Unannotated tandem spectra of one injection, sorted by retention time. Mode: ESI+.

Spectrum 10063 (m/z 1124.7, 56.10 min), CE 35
# ++++ 50-100%
1066.6
# +++ 15-50%
1106.6
# ++ 4-15%
995.5, 1038.6, 1065.9

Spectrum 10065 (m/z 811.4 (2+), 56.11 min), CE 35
# ++++ 50-100%
680.4, 736.7
# +++ 15-50%
737.5, 788.4, 1165.5
# ++ 4-15%
666.2, 722.8, 728.1, 793.6, 1066.5, 1164.5, 1166.5, 1222.4

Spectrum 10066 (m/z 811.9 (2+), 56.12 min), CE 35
# ++++ 50-100%
737.5
# +++ 15-50%
680.2, 680.9, 723.3, 736.7, 788.9
# ++ 4-15%
666.1, 666.8, 794.1, 1067.4, 1164.5, 1165.5, 1166.5, 1223.5

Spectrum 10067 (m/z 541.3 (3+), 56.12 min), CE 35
# ++++ 50-100%
736.5
# ++ 4-15%
491.3, 497.7, 509.7, 679.9, 737.4

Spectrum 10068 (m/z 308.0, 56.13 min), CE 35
# ++++ 50-100%
244.0, 266.0, 280.1
# +++ 15-50%
202.1
# ++ 4-15%
175.1, 208.1, 209.2, 245.2

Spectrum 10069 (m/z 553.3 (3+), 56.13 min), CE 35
# ++++ 50-100%
632.0, 690.4
# +++ 15-50%
425.8, 456.8, 457.5, 460.7, 481.3, 541.7, 575.4, 622.0, 677.0, 701.6, 733.0, 746.9

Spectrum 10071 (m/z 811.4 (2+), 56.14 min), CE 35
# ++++ 50-100%
680.3, 736.8
# +++ 15-50%
737.5, 788.4, 1165.4
# ++ 4-15%
666.3, 722.8, 728.1, 793.3, 794.0, 1065.4, 1066.5, 1164.5, 1222.6

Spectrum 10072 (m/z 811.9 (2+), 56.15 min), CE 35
# ++++ 50-100%
737.1
# +++ 15-50%
680.2, 680.9, 737.9, 789.0, 1166.6
# ++ 4-15%
666.7, 723.5, 793.8, 794.4, 1066.5, 1067.5, 1165.5, 1223.6

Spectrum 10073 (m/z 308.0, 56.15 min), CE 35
# ++++ 50-100%
244.1, 280.0
# +++ 15-50%
202.0, 265.9
# ++ 4-15%
175.1, 208.1, 209.1, 245.1

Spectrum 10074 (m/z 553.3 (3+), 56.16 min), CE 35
# ++++ 50-100%
575.5, 632.0, 690.5
# +++ 15-50%
425.9, 498.5, 538.5, 541.8, 621.9, 632.9, 676.2, 681.6, 701.5, 732.9, 747.0

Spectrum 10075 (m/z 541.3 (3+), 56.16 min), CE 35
# ++++ 50-100%
736.5
# ++ 4-15%
491.3, 509.6, 680.0

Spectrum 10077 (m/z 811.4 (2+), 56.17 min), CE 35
# ++++ 50-100%
736.3, 737.0
# +++ 15-50%
666.1, 679.8, 680.5, 722.7, 788.6, 1164.5, 1165.5
# ++ 4-15%
787.8, 793.6, 1065.4, 1066.5, 1222.5

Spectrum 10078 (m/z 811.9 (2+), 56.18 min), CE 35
# ++++ 50-100%
737.5
# +++ 15-50%
680.2, 680.9, 736.7, 788.9, 1166.5
# ++ 4-15%
666.2, 667.0, 723.5, 728.4, 794.1, 1164.6, 1165.6, 1223.5

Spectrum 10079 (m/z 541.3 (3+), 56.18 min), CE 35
# ++++ 50-100%
736.5
# ++ 4-15%
491.3, 497.9, 509.7, 525.7, 680.0, 737.5

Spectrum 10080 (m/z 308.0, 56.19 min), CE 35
# ++++ 50-100%
244.1, 280.0
# +++ 15-50%
202.1, 265.9
# ++ 4-15%
175.1, 208.2, 209.1, 245.1

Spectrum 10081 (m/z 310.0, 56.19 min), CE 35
# ++++ 50-100%
246.1, 268.0, 282.0
# +++ 15-50%
204.1, 244.0
# ++ 4-15%
177.0, 202.0, 208.2, 209.1, 245.3, 247.1

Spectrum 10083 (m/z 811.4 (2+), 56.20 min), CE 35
# ++++ 50-100%
680.2, 736.7
# +++ 15-50%
737.5, 788.6
# ++ 4-15%
666.2, 681.0, 723.1, 788.0, 793.2, 794.0, 1066.5, 1164.5, 1165.5, 1222.6

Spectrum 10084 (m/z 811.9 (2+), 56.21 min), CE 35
# ++++ 50-100%
680.7, 737.5
# +++ 15-50%
736.7, 788.9, 1165.5
# ++ 4-15%
666.2, 667.0, 679.9, 681.4, 723.5, 728.6, 794.5, 1166.5, 1223.6

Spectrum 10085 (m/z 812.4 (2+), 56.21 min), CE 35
# ++++ 50-100%
737.7
# +++ 15-50%
680.2, 680.8, 681.4, 736.8, 738.4, 789.4
# ++ 4-15%
666.5, 667.4, 724.0, 795.0, 1165.5, 1166.5, 1167.5

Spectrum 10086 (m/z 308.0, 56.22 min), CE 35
# ++++ 50-100%
244.1, 280.0
# +++ 15-50%
202.0, 266.0
# ++ 4-15%
175.1, 208.1, 209.2, 245.2

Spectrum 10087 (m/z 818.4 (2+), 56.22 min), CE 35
# ++++ 50-100%
777.9, 786.5
# +++ 15-50%
665.9, 679.7, 736.2, 736.9, 1065.4, 1164.5
# ++ 4-15%
680.4, 722.5, 744.5, 801.5, 1165.7, 1221.5

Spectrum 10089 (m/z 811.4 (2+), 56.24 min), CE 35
# ++++ 50-100%
680.5, 737.0
# +++ 15-50%
666.1, 679.8, 722.7, 736.3, 788.2, 1164.5, 1165.5
# ++ 4-15%
728.0, 793.2, 793.9, 1065.5, 1222.5

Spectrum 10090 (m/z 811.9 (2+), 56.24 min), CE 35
# ++++ 50-100%
736.8, 737.5
# +++ 15-50%
680.2, 680.9, 723.2, 788.8, 1166.5
# ++ 4-15%
666.1, 667.0, 789.4, 794.2, 1066.6, 1165.5, 1223.7

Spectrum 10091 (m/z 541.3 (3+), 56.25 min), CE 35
# ++++ 50-100%
736.5
# ++ 4-15%
491.3, 509.7, 525.6, 680.0

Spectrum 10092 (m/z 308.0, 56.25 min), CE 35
# ++++ 50-100%
244.1, 280.0
# +++ 15-50%
202.1, 265.9
# ++ 4-15%
175.1, 208.1, 209.1, 245.1

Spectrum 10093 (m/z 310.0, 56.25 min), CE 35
# ++++ 50-100%
246.0, 282.0
# +++ 15-50%
204.1, 244.1, 267.9
# ++ 4-15%
177.1, 202.0, 208.1, 209.2, 244.9, 247.1

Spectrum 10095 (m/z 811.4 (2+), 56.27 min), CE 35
# ++++ 50-100%
736.9
# +++ 15-50%
680.6, 788.5
# ++ 4-15%
666.2, 679.8, 722.7, 723.5, 728.0, 737.9, 794.1, 1066.5, 1164.7, 1165.5, 1222.5

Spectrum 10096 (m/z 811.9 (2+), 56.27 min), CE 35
# ++++ 50-100%
681.0, 736.7, 737.5
# +++ 15-50%
680.2, 789.0, 794.1, 1166.5
# ++ 4-15%
666.1, 666.8, 723.4, 728.4, 1164.7, 1165.5, 1223.5

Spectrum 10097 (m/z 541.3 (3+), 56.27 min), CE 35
# ++++ 50-100%
736.5
# ++ 4-15%
491.3, 497.8, 509.7, 525.6, 680.0

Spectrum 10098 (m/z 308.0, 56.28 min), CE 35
# ++++ 50-100%
244.1, 265.9, 280.1
# +++ 15-50%
202.0, 245.1
# ++ 4-15%
175.0, 208.1, 209.2

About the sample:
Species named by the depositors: Spinacia oleracea
MS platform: LTQ-FT (Thermo Fisher Scientific)
Sample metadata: organism: Spinacia oleracea; tissue: leaf; cultivar: Nihon
Dataset: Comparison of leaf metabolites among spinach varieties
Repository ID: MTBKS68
